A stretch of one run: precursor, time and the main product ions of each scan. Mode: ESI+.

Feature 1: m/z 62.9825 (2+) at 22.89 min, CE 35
54.7267 / 7.3
60.3882 / 7.6
62.9825 / 100.0
65.2842 / 6.7
76.2420 / 7.1
81.7508 / 8.2
84.7146 / 7.5
87.6353 / 6.9
105.9345 / 6.3

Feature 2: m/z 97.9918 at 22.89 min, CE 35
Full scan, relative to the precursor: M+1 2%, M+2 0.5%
56.9656 / 100.0

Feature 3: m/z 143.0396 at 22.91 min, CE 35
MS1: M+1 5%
95.0496 / 4.6
97.0082 / 15.3
120.0239 / 100.0
138.0342 / 12.7

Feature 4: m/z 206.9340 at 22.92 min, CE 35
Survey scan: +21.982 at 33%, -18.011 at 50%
60.0309 / 9.5
71.0447 / 9.6
107.1003 / 8.3
128.9538 / 52.6
180.9643 / 76.8
198.9711 / 15.6
206.9345 / 100.0

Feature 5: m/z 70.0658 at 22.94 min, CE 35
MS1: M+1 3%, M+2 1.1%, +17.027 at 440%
53.0394 / 8.8
68.0502 / 1.7
70.0658 / 100.0

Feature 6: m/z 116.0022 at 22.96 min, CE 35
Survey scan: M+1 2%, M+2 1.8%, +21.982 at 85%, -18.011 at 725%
56.9656 / 23.4
70.0659 / 7.0
72.0815 / 100.0
73.0849 / 34.2
74.9383 / 9.1
92.9487 / 10.7
98.0969 / 7.8
110.9592 / 4.7

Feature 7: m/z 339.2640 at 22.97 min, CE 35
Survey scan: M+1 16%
62.9191 / 11.4
63.0419 / 9.7
161.0965 / 21.2
234.1853 / 18.7
244.8926 / 12.9
246.9269 / 11.4
268.9084 / 14.8
272.8641 / 13.2
276.1952 / 48.5
286.9064 / 19.9
288.8836 / 13.0
290.1512 / 10.8
294.9112 / 90.6
304.9174 / 28.6
312.8578 / 14.4
312.8882 / 14.0
312.9098 / 100.0
313.9124 / 11.6

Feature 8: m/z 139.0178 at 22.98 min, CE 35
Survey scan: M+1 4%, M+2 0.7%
56.9656 / 100.0
57.0813 / 10.5
68.9474 / 10.6
97.9044 / 8.7
97.9919 / 23.6
106.9601 / 11.6
116.0022 / 20.8
128.1291 / 9.9
134.0127 / 30.8

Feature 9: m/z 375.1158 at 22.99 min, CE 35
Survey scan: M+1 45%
70.9744 / 19.1
71.0017 / 20.9
112.1416 / 18.8
128.9537 / 100.0
278.8717 / 20.5
284.9236 / 21.0
288.0577 / 42.4
290.9087 / 21.7
295.0580 / 19.0
304.8721 / 76.7
308.9196 / 29.7
311.0738 / 21.0
326.8924 / 26.4
334.8725 / 27.6
338.8813 / 24.2
348.8729 / 53.8
348.8876 / 45.1
356.8551 / 33.9

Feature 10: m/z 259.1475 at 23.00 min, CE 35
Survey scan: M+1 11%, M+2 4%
65.8945 / 27.1
74.0401 / 25.7
144.9277 / 46.9
212.9883 / 100.0
214.1902 / 27.1
215.0599 / 28.7
230.9433 / 44.8
230.9638 / 82.0
235.9721 / 41.2
236.0046 / 52.5
248.9444 / 60.7
250.9483 / 44.9

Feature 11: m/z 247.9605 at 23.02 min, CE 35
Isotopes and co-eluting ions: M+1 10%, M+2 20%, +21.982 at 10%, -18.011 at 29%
128.9533 / 6.9
136.9879 / 8.1
141.0007 / 8.7
154.9981 / 92.7
170.0274 / 5.3
173.0086 / 32.2
178.0141 / 100.0
180.9778 / 4.9
196.0245 / 8.5
198.9706 / 6.6
198.9878 / 9.5
203.9937 / 10.0
206.9340 / 49.0
222.0039 / 5.4
224.9442 / 84.7
227.0235 / 6.6
242.9547 / 11.2
247.9605 / 6.7

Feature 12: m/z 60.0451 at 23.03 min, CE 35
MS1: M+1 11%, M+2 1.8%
60.0451 / 100.0
60.0815 / 1.1

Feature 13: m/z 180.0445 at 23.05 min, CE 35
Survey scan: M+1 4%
56.9656 / 22.0
97.9919 / 12.0
116.0022 / 38.3
134.0126 / 100.0
152.0231 / 26.7
156.9870 / 45.9
157.0285 / 10.2
174.9850 / 40.3
174.9978 / 18.5

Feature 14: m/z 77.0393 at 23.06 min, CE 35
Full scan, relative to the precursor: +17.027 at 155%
50.2822 / 13.2
51.0237 / 89.3
53.0393 / 13.1
62.9277 / 11.6
68.3726 / 13.8
68.4409 / 13.9
74.0353 / 13.7
74.1261 / 12.7
77.0392 / 100.0

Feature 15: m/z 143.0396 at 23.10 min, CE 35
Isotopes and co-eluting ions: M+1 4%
97.0082 / 19.7
120.0240 / 100.0
138.0343 / 15.5

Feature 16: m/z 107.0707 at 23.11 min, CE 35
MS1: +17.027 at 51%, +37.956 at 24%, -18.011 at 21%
54.3265 / 52.9
65.4055 / 60.9
75.7351 / 62.9
79.0548 / 100.0
93.7716 / 58.1

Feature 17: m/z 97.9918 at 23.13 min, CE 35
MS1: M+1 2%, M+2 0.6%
56.9656 / 100.0

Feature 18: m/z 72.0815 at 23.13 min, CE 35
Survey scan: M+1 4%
55.0551 / 24.8
57.0581 / 9.6
72.0815 / 100.0

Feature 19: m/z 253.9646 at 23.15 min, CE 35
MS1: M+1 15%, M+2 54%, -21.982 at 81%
61.0557 / 7.6
63.0864 / 6.4
68.0481 / 7.6
73.9656 / 6.9
81.1016 / 6.6
111.0387 / 7.8
128.9537 / 72.5
176.9137 / 7.7
212.9385 / 100.0
227.9378 / 8.1
230.9499 / 74.6
247.0915 / 7.3
248.9535 / 50.7

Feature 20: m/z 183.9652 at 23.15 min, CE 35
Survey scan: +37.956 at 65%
68.0440 / 37.3
96.0815 / 55.0
113.1078 / 46.4
117.0512 / 74.2
135.0619 / 38.1
137.9880 / 48.3
137.9977 / 50.5
138.0057 / 51.1
139.1231 / 33.4
142.9389 / 90.0
143.0302 / 47.4
150.0285 / 34.6
155.9814 / 43.8
156.0082 / 48.2
160.9233 / 85.5
161.0409 / 100.0
178.9341 / 50.9
179.0514 / 40.7

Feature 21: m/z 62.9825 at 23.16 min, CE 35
60.3880 / 1.0
62.9825 / 100.0

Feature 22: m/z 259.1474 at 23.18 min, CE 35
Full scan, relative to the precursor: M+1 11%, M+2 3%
61.0393 / 36.9
69.0312 / 28.5
71.9615 / 25.5
72.9843 / 28.0
82.9456 / 47.6
131.1709 / 30.7
212.9884 / 38.2
230.9338 / 100.0
230.9636 / 40.9
236.0050 / 57.4
253.9483 / 40.6

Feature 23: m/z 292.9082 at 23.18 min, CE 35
128.9537 / 100.0
226.9363 / 5.2
234.9181 / 4.7
292.9073 / 12.6

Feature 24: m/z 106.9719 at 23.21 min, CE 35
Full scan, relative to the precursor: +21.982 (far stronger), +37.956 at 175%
53.9172 / 85.9
77.0280 / 100.0
91.0550 / 86.5

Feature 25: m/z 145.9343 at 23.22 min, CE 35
57.9570 / 15.3
74.0034 / 18.1
86.0610 / 17.9
102.0587 / 18.5
104.9082 / 100.0
104.9548 / 19.2

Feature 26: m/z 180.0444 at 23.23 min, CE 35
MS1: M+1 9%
56.9656 / 19.0
97.9918 / 12.0
116.0022 / 36.3
134.0126 / 100.0
152.0230 / 27.6
156.9869 / 34.0
157.0285 / 9.9
174.9849 / 30.4
174.9978 / 11.7

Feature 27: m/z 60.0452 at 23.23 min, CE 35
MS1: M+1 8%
60.0452 / 100.0
60.0816 / 0.9

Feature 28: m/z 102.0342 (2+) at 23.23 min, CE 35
56.9656 / 7.4
60.9585 / 38.7
74.0608 / 9.5
74.0971 / 8.0
78.9977 / 8.3
79.0185 / 6.7
88.0237 / 4.2
97.0081 / 100.0
120.0239 / 25.0

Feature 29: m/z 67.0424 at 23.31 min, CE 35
54.2546 / 55.3
58.0022 / 53.0
60.0268 / 50.5
62.5991 / 48.4
67.0423 / 100.0

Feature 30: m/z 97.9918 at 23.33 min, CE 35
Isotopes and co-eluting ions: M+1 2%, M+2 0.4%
56.9656 / 100.0

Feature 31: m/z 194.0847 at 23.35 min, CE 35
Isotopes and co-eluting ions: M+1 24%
58.0660 / 11.2
71.0736 / 6.6
72.0815 / 69.3
123.0113 / 21.6
135.0442 / 35.7
141.0216 / 5.0
147.0809 / 3.3
170.9754 / 7.5
194.0847 / 100.0

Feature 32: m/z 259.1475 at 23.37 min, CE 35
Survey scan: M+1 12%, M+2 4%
136.9264 / 41.5
179.8815 / 39.7
198.1414 / 45.2
212.9535 / 54.3
212.9890 / 79.7
230.9332 / 74.9
230.9631 / 74.1
248.9444 / 51.8
250.9485 / 100.0

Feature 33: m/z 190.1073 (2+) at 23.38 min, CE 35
52.1549 / 6.4
98.0605 / 18.0
100.0762 / 6.2
102.7940 / 7.5
114.8539 / 6.6
116.0710 / 100.0
130.9331 / 8.9
148.9435 / 41.3
154.3463 / 6.2
166.9540 / 20.8
172.0970 / 8.0
184.9270 / 11.0
190.1075 / 59.2
207.9350 / 17.3
225.9454 / 33.4
279.0784 / 6.2
293.9023 / 6.5
329.2227 / 6.5

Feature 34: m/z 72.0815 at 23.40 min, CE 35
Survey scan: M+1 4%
55.0550 / 26.9
57.0581 / 8.0
72.0815 / 100.0

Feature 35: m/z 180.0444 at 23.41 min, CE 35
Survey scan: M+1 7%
56.9656 / 14.0
97.9919 / 12.0
116.0022 / 35.0
134.0126 / 100.0
152.0231 / 27.8
156.9869 / 31.6
157.0286 / 10.4
174.9850 / 34.3
174.9984 / 9.0

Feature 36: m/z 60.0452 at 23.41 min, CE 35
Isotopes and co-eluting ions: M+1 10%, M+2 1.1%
60.0452 / 100.0
60.0815 / 0.8

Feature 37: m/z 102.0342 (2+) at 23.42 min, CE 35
56.9656 / 6.3
60.9584 / 34.4
74.0607 / 9.4
74.0971 / 8.5
78.9977 / 8.0
79.0186 / 9.1
88.0236 / 6.4
97.0081 / 100.0
120.0238 / 22.4

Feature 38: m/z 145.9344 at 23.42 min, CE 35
70.0317 / 13.5
73.9587 / 15.3
104.9082 / 100.0

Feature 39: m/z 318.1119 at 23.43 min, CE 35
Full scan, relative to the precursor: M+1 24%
68.0019 / 9.9
128.9537 / 10.0
219.0180 / 9.9
224.9445 / 10.8
248.0436 / 45.4
254.0335 / 20.9
268.9462 / 16.9
270.0644 / 23.1
272.0437 / 21.5
272.0798 / 11.8
288.0749 / 21.0
290.0911 / 68.3
292.8637 / 9.0
292.9232 / 37.1
294.9380 / 30.5
295.0960 / 67.7
313.1065 / 100.0
318.1108 / 10.2

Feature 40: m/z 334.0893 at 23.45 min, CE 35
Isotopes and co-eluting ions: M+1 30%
123.8903 / 4.1
128.9536 / 41.5
270.0476 / 6.8
284.9240 / 9.4
286.0418 / 10.1
288.0576 / 100.0
292.9038 / 7.0
304.0521 / 5.5
306.0682 / 77.5
310.9142 / 36.3
311.0741 / 8.1

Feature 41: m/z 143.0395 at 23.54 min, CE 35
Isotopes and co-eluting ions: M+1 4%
95.0496 / 8.0
97.0081 / 21.9
100.1124 / 4.3
120.0238 / 100.0
138.0343 / 13.4
143.0397 / 4.9

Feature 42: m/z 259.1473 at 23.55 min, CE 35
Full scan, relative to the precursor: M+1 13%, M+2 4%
92.9390 / 70.5
125.8833 / 77.7
144.9272 / 100.0
203.0565 / 79.0
248.1864 / 75.9
250.9482 / 96.6

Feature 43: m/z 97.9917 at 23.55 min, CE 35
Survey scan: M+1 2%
56.9656 / 100.0

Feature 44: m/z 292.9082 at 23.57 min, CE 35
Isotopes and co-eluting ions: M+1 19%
128.9537 / 100.0
226.9364 / 9.6
288.0575 / 4.8
292.9075 / 18.6

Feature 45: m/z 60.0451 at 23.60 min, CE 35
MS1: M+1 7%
60.0452 / 100.0
60.0815 / 0.6

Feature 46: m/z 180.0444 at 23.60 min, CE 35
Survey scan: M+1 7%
56.9655 / 14.2
97.9917 / 12.5
116.0022 / 28.0
134.0126 / 100.0
152.0231 / 27.1
156.9868 / 15.7
157.0288 / 6.3
174.9848 / 24.9

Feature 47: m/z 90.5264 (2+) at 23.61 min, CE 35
56.0585 / 4.8
56.9656 / 39.9
67.5106 / 14.7
70.0658 / 4.7
72.0815 / 100.0
73.0849 / 19.1
76.5158 / 11.8
79.0185 / 11.7
85.5210 / 7.3
88.0238 / 9.3

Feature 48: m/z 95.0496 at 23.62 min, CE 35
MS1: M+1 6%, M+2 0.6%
53.0394 / 2.0
67.0550 / 2.7
72.0286 / 1.8
77.0393 / 1.5
81.0340 / 1.1
95.0497 / 100.0

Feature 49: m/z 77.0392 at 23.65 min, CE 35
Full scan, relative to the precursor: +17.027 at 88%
50.0160 / 23.2
51.0238 / 97.3
53.0394 / 17.7
53.8060 / 6.4
58.2600 / 7.2
60.1158 / 5.7
67.9957 / 6.6
70.9600 / 8.5
77.0393 / 100.0

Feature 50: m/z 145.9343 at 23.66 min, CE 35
82.0555 / 20.1
88.1203 / 17.2
99.0685 / 17.3
104.9083 / 100.0
113.1191 / 16.6

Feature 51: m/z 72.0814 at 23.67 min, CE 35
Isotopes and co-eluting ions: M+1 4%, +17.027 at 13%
55.0551 / 26.2
57.0581 / 8.3
72.0815 / 100.0

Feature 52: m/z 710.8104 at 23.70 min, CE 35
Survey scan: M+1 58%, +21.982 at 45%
77.0214 / 4.8
115.0190 / 5.6
128.9537 / 100.0
144.9276 / 5.3
154.8499 / 5.3
195.9133 / 5.4
209.0274 / 5.5
226.8188 / 6.5
414.8508 / 5.7
452.2476 / 5.1
454.8446 / 7.6
467.9578 / 5.7
480.8225 / 10.4
493.8113 / 6.9
708.6716 / 6.4

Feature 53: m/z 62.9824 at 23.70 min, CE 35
62.9825 / 100.0

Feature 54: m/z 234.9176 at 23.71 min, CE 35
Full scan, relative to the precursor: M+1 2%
128.9537 / 100.0

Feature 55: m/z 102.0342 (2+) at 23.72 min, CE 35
56.9656 / 8.1
58.0659 / 4.9
59.0611 / 4.6
60.9585 / 33.3
67.5106 / 5.0
74.0607 / 14.3
74.0972 / 8.8
78.9977 / 7.4
79.0185 / 12.8
88.0238 / 7.5
97.0081 / 100.0
120.0238 / 19.7

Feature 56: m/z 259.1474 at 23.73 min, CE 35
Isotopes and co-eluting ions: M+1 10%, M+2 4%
63.9765 / 92.4
90.0979 / 72.8
93.0089 / 81.2
104.1023 / 81.5
104.8500 / 94.5
181.8934 / 88.5
204.8479 / 100.0

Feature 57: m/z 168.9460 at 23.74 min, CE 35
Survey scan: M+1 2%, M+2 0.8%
128.9536 / 100.0

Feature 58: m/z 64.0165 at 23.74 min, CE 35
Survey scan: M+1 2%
50.5891 / 100.0
56.2622 / 97.2
60.3699 / 91.3

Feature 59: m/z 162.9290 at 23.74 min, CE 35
57.0707 / 6.7
62.9825 / 8.9
89.0603 / 8.6
136.9499 / 100.0
154.9605 / 4.4
162.9292 / 15.3

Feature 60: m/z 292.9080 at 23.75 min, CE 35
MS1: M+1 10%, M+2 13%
128.9537 / 100.0
226.9366 / 9.5
292.9081 / 20.4

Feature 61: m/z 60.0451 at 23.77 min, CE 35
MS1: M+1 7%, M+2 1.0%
60.0452 / 100.0
60.0815 / 0.6

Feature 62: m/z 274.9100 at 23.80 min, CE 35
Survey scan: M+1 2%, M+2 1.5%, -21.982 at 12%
128.9536 / 100.0
234.9178 / 4.8
274.9102 / 7.0

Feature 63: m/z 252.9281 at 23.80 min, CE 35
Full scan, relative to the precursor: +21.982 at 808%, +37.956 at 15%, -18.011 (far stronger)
128.9537 / 100.0
226.9366 / 10.7
234.9179 / 4.4

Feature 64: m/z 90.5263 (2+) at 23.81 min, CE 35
56.0584 / 4.8
56.9656 / 41.4
58.5053 / 4.2
67.5107 / 19.9
70.0658 / 4.2
72.0815 / 100.0
73.0848 / 15.7
76.5158 / 18.8
79.0185 / 14.7
86.9990 / 4.0
88.0237 / 9.1
128.8724 / 4.0

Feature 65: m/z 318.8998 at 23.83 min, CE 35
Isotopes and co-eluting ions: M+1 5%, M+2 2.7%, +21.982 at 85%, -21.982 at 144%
128.9536 / 100.0
234.9178 / 4.8
274.9102 / 25.9

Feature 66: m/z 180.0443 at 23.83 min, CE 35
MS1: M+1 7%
56.9656 / 6.8
97.9918 / 10.2
116.0022 / 27.6
134.0126 / 100.0
152.0230 / 21.0
157.0285 / 7.8
174.9847 / 8.3

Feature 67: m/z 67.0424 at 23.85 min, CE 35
50.2381 / 83.2
51.5105 / 86.8
52.1041 / 86.2
54.0859 / 97.1
56.6252 / 89.6
57.5484 / 100.0

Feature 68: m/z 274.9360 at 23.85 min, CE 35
128.9536 / 100.0
234.9178 / 4.9

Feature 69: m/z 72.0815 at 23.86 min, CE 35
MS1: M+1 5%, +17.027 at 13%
55.0550 / 26.8
57.0581 / 9.9
72.0815 / 100.0

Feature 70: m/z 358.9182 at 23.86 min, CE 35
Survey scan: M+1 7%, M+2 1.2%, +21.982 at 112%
128.9537 / 100.0
340.8822 / 8.2

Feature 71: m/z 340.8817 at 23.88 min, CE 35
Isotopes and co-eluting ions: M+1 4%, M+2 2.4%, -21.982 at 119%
128.9536 / 100.0
234.9178 / 7.2
340.8820 / 11.6

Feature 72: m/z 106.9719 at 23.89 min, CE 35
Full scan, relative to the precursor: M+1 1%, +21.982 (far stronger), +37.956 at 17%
56.4131 / 90.0
56.4150 / 94.9
58.2327 / 93.4
58.6317 / 82.5
58.8906 / 84.7
71.7744 / 79.2
76.4504 / 97.6
83.4529 / 91.3
85.7327 / 78.8
87.4471 / 100.0
87.6907 / 84.5
91.0549 / 94.6
91.4222 / 85.5
92.2354 / 78.0
92.7533 / 88.4
102.7002 / 81.7

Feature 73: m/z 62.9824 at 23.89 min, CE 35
62.9825 / 100.0

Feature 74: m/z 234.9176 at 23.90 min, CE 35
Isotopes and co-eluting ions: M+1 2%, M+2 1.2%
128.9537 / 100.0

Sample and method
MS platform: Q Exactive
Method: HILIC positive mode DDA
Material: marine particulate matter on filter
Dose: 90 nM
Treatment: 13C7,15N-labelled homarine
Time: 12 hours
Setting: Puget Sound seawater, 8 m depth, summer
Latitude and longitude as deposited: 48.15 N, 123.01 W
Project: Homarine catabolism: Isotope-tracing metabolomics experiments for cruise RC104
